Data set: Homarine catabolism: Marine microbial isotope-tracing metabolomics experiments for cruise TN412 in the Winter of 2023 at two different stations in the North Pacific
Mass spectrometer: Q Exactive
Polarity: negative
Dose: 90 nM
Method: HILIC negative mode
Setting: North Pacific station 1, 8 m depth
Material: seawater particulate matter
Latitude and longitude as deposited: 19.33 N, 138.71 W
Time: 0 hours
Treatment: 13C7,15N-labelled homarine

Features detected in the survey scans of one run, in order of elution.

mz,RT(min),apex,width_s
162.959,14.04,6.7e4,125
239.950,14.04,3.8e4,22
226.892,14.04,2.9e4,16
109.040,14.06,9.6e4,7
133.984,14.06,9.3e4,126
210.059,14.06,6.7e4,49
199.170,14.06,5.6e4,17
74.024,14.06,4.7e4,66
235.122,14.06,3.4e4,30
172.976,14.07,1.7e5,125
146.024,14.07,3.9e4,56
166.957,14.07,3.9e4,125
123.969,14.07,2.4e4,22
115.003,14.09,7.7e4,15
61.003,14.09,7.6e4,12
222.915,14.09,6.4e4,55
212.876,14.09,3.3e4,16
107.049,14.09,3.1e4,40
265.910,14.10,4.3e4,5
134.894,14.10,3.4e4,8
174.974,14.13,5.1e4,77
109.040,14.15,1.4e5,4
91.029,14.15,1.0e5,6
65.013,14.15,7.9e4,17
304.921,14.15,4.2e4,35
95.024,14.15,3.1e4,7
112.998,14.18,2.7e4,13
94.029,14.21,2.9e4,7
257.948,14.23,2.8e4,10
141.001,14.24,8.2e4,55
71.013,14.24,8.0e4,8
181.014,14.24,4.3e4,13
339.905,14.24,3.6e4,29
114.934,14.24,2.8e4,22
61.004,14.26,6.3e4,20
212.876,14.26,2.8e4,7
289.033,14.28,1.0e5,18
214.080,14.29,1.4e5,45
134.981,14.29,9.8e4,33
184.938,14.29,4.9e4,43
181.958,14.29,3.2e4,44
182.955,14.31,4.9e4,109
92.024,14.31,4.7e4,15
114.935,14.31,3.1e4,12
61.027,14.32,6.8e4,14
283.630,14.34,3.4e4,13
150.959,14.34,2.7e4,9
109.040,14.35,1.7e5,7
132.056,14.35,7.6e4,14
145.051,14.35,3.9e4,14
163.062,14.35,3.1e4,8
268.072,14.35,2.8e4,8
61.017,14.38,1.6e5,8
240.946,14.38,3.4e4,8
93.000,14.38,2.3e4,6
117.018,14.40,3.6e4,39
121.051,14.40,2.5e4,9
61.017,14.42,1.6e5,5
107.035,14.42,7.8e4,11
206.952,14.43,6.2e4,22
107.049,14.43,3.4e4,19
226.891,14.43,2.4e4,8
157.012,14.45,3.4e4,7
228.070,14.45,2.5e4,9
324.916,14.46,2.3e4,8
120.056,14.48,3.7e4,12
338.896,14.48,2.9e4,11
61.027,14.49,6.8e4,11
188.939,14.51,3.8e4,18
212.017,14.52,3.9e4,42
322.919,14.54,4.9e4,73
149.962,14.54,2.4e4,13
192.972,14.56,5.6e4,11
134.894,14.56,2.5e4,16
180.958,14.57,2.2e5,128
212.876,14.57,4.1e4,33
211.278,14.57,3.5e4,47
99.925,14.57,2.3e4,9
198.956,14.59,9.3e4,114
264.928,14.59,3.8e4,45
114.934,14.59,2.8e4,30
151.039,14.60,5.5e4,53
117.928,14.60,5.4e4,140
239.950,14.60,3.2e4,12
75.993,14.62,1.3e5,124
94.029,14.62,2.8e4,7
157.086,14.62,1.9e4,9
238.949,14.65,1.1e5,114
256.947,14.65,7.3e4,76
156.939,14.67,3.7e4,59
206.937,14.67,3.7e4,13
283.630,14.67,3.2e4,9
226.892,14.67,2.8e4,6
214.081,14.68,1.3e5,23
280.906,14.68,7.0e4,36
219.175,14.68,2.0e4,8
145.051,14.70,8.0e4,11
95.975,14.70,3.2e4,25
339.905,14.70,2.5e4,8
109.040,14.71,1.3e5,5
83.024,14.71,1.3e5,6
86.024,14.71,3.9e4,52
150.959,14.71,3.2e4,15
134.981,14.73,9.0e4,16
68.013,14.73,5.8e4,8
120.056,14.73,4.7e4,16
95.024,14.73,3.4e4,11
268.071,14.76,3.2e4,14
114.935,14.76,2.3e4,11
96.969,14.78,1.5e5,46
112.985,14.78,3.9e4,87
188.939,14.79,3.3e4,5
82.960,14.79,3.3e4,9
156.942,14.81,1.3e5,126
132.056,14.81,8.6e4,19
173.977,14.81,5.4e4,22
118.040,14.81,2.3e4,12
72.008,14.81,2.2e4,7
80.011,14.82,3.9e4,76
148.961,14.84,1.7e5,126
120.971,14.84,2.4e4,7
94.992,14.85,1.4e5,71
100.985,14.85,1.0e5,214
61.005,14.85,5.2e4,10
223.046,14.85,4.0e4,9
99.044,14.85,2.6e4,11
121.051,14.87,3.0e4,6
61.017,14.89,1.7e5,13
190.974,14.89,1.0e5,114
199.170,14.89,3.6e4,23
283.630,14.89,3.6e4,8
200.953,14.89,2.6e4,8
65.013,14.90,9.6e4,10
81.045,14.90,5.2e4,6
148.051,14.90,5.0e4,14
86.024,14.90,4.0e4,8
272.925,14.92,5.6e4,41
107.035,14.93,1.5e5,5
92.024,14.93,5.9e4,10
235.121,14.93,3.5e4,7
118.941,14.95,1.3e5,4
105.045,14.95,4.3e4,12
176.932,14.96,1.7e5,4
226.054,14.98,1.3e5,219
168.981,14.98,6.7e4,4
134.894,14.98,3.7e4,7
143.107,14.99,1.8e5,54
200.986,14.99,1.6e5,4
214.080,15.33,1.8e5,12
123.923,15.37,1.4e5,10
101.060,15.38,2.1e5,15
152.917,15.41,1.9e5,11
96.888,15.43,1.2e5,4
137.940,15.45,1.7e5,96
434.814,15.46,1.5e5,15
259.840,15.46,9.3e4,18
315.865,15.46,8.8e4,15
83.024,15.48,1.6e5,6
61.036,15.48,1.4e5,8
121.029,15.49,1.7e5,74
109.040,15.49,1.7e5,5
98.966,15.49,1.3e5,19
61.027,15.49,9.4e4,18
61.998,15.51,1.5e5,22
314.876,15.53,1.1e5,16
337.907,15.54,7.4e4,20
87.008,15.58,5.8e4,18
470.885,15.59,1.0e5,12
141.001,15.59,9.8e4,41
112.985,15.61,4.9e4,21
65.013,15.62,9.4e4,12
212.132,15.62,4.5e4,6
336.847,15.64,9.6e4,24
154.965,15.64,7.6e4,10
151.039,15.64,6.2e4,22
61.004,15.66,6.5e4,11
228.070,15.66,4.0e4,9
128.967,15.67,7.1e4,12
157.012,15.69,4.8e4,15
232.874,15.70,5.1e4,15
61.986,15.70,3.1e4,8
149.008,15.72,3.1e4,12
115.920,15.72,2.6e4,10
107.035,15.74,1.1e5,7
306.893,15.74,4.8e4,12
208.924,15.74,4.1e4,14
208.937,15.75,2.8e4,10
339.905,15.77,3.6e4,11
336.834,15.77,2.6e4,8
184.976,15.78,4.5e4,8
189.040,15.78,3.8e4,6
230.907,15.80,3.0e4,5
129.018,15.80,2.9e4,10
173.009,15.82,4.6e4,10
212.133,15.82,3.8e4,13
114.935,15.82,2.6e4,6
61.017,15.83,1.4e5,10
191.019,15.83,7.6e4,17
117.018,15.86,1.3e5,13
161.009,15.88,3.8e4,10
